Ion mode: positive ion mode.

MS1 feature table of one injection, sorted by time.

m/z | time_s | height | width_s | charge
618.588 | 981 | 4.7e1 | 5 | -
662.653 | 981 | 3.8e1 | 6 | -
563.546 | 981 | 2.4e1 | 3 | -
659.631 | 981 | 2.0e1 | 5 | -
624.539 | 981 | 1.3e1 | 3 | -
244.892 | 981 | 1.1e1 | 7 | -
651.652 | 982 | 2.8e1 | 6 | -
686.648 | 982 | 2.4e1 | 4 | 1
572.514 | 982 | 2.3e1 | 3 | -
145.960 | 982 | 1.5e1 | 4 | -
685.618 | 982 | 1.3e1 | 6 | -
929.248 | 982 | 7.1e0 | 4 | -
632.602 | 982 | 4.4e1 | 9 | -
634.637 | 982 | 4.2e1 | 3 | -
136.025 | 982 | 3.5e1 | 22 | -
508.481 | 982 | 2.5e1 | 11 | -
496.491 | 982 | 1.8e1 | 6 | -
182.969 | 982 | 1.8e1 | 4 | -
102.083 | 982 | 1.5e1 | 6 | -
727.652 | 982 | 1.2e1 | 3 | -
716.214 | 982 | 1.0e1 | 4 | -
101.012 | 982 | 8.1e0 | 4 | -
487.338 | 982 | 8.1e0 | 5 | -
636.649 | 983 | 4.4e1 | 5 | -
579.564 | 983 | 3.5e1 | 2 | -
605.568 | 983 | 3.3e1 | 6 | -
630.607 | 983 | 3.2e1 | 4 | -
715.200 | 983 | 1.5e1 | 3 | -
538.535 | 983 | 4.4e1 | 9 | -
514.534 | 983 | 1.4e1 | 3 | -
620.616 | 984 | 5.1e1 | 6 | -
648.632 | 984 | 5.1e1 | 4 | -
636.637 | 984 | 4.8e1 | 8 | -
282.224 | 984 | 1.1e1 | 3 | -
647.620 | 984 | 2.6e1 | 11 | -
698.664 | 984 | 2.0e1 | 7 | -
663.657 | 984 | 2.0e1 | 4 | -
591.577 | 984 | 1.8e1 | 3 | -
559.488 | 984 | 1.6e1 | 9 | -
509.478 | 984 | 1.4e1 | 5 | -
